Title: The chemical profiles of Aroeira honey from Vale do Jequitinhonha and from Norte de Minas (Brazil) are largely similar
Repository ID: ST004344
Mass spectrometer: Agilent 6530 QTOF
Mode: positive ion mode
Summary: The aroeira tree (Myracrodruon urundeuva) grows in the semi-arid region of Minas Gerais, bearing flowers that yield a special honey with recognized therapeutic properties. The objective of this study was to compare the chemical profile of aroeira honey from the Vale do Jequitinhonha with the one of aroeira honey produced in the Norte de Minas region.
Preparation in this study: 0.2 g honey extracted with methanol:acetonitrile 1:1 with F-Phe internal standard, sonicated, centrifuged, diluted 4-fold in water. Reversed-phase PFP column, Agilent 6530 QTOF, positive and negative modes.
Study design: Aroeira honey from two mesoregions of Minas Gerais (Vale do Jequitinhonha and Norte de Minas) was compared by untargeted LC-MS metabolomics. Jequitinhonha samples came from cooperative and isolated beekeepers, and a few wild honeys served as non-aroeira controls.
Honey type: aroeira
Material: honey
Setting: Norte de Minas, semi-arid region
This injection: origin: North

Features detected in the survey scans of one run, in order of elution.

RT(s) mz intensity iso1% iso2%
429 492.407 9.5e2 - -
429 512.374 4.4e3 42 -
429 104.058 2.4e3 - -
429 309.094 2.3e3 - -
429 107.050 2.3e3 - -
429 529.151 1.1e3 - -
429 154.975 1.0e3 - -
430 145.077 1.3e3 - -
430 185.110 1.1e3 - -
430 276.123 2.9e3 21 -
430 306.133 1.3e3 - -
430 129.103 1.3e3 - -
430 351.079 9.6e2 - -
431 303.145 1.2e3 - -
431 428.195 1.1e3 - -
431 134.096 2.1e3 - -
431 265.026 1.4e3 - -
431 166.960 1.3e3 - -
431 243.939 1.0e3 - -
432 216.978 1.0e3 - -
432 134.944 9.6e2 - -
432 339.106 1.8e3 - -
432 185.113 1.2e3 - -
432 111.044 1.1e3 - -
433 121.084 1.1e3 - -
433 170.994 1.1e3 - -
434 173.108 2.3e3 - -
434 187.153 1.1e3 - -
434 289.094 1.1e3 - -
434 164.108 1.1e3 - -
435 341.263 1.0e3 - -
435 245.075 1.0e3 - -
435 121.029 3.2e3 - -
435 297.240 3.0e3 29 -
435 329.173 2.8e3 - -
435 228.128 1.7e3 - -
435 289.098 1.3e3 - -
435 169.122 1.0e3 - -
435 255.266 9.9e2 - -
436 131.930 4.4e3 - -
436 315.157 2.7e3 - -
436 123.117 1.9e3 - -
436 152.903 1.7e3 - -
436 273.183 1.6e3 - -
436 924.018 1.3e3 - -
436 170.996 1.1e3 - -
436 149.059 2.9e3 - -
436 109.101 1.7e3 - -
436 140.957 1.2e3 - -
436 325.272 1.1e3 - -
436 166.087 1.1e3 - -
436 151.031 1.0e3 - -
436 207.031 9.9e2 - -
437 303.147 1.3e3 - -
437 120.907 1.1e3 - -
437 224.131 1.0e3 - -
437 213.184 1.0e3 - -
438 248.129 2.4e3 - -
438 133.054 1.6e3 - -
438 126.969 1.4e3 - -
438 256.154 1.3e3 - -
438 154.086 3.1e3 - -
438 160.076 2.6e3 - -
438 286.156 2.1e3 - -
438 200.093 1.6e3 - -
438 176.071 1.1e3 - -
438 192.103 1.0e3 - -
439 138.964 1.9e3 - -
439 222.076 9.6e2 - -
439 943.992 1.7e3 - -
439 333.104 1.6e3 - -
439 441.803 1.1e3 - -
439 191.119 1.1e3 - -
440 109.045 2.7e3 - -
440 313.179 1.1e3 - -
440 137.061 1.1e3 - -
440 101.039 3.5e3 - -
440 123.060 2.3e3 - -
440 117.058 2.3e3 - -
440 111.059 2.2e3 - -
441 142.087 2.1e3 - -
441 265.023 1.6e3 - -
441 108.081 1.1e3 - -
441 236.148 1.0e3 - -
441 389.178 1.8e3 - -
442 110.975 2.6e3 - -
442 258.171 1.6e3 - -
442 303.140 9.6e2 - -
443 128.144 3.3e3 - -
443 137.963 1.4e3 - -
443 138.962 1.1e3 - -
443 509.177 1.1e3 - -
444 190.087 2.4e3 - -
444 145.077 1.4e3 - -
445 137.966 1.0e3 - -
445 334.138 1.3e3 - -
445 140.961 1.1e3 - -
446 149.059 2.9e3 - -
446 135.049 1.6e3 - -
446 167.034 1.4e3 - -
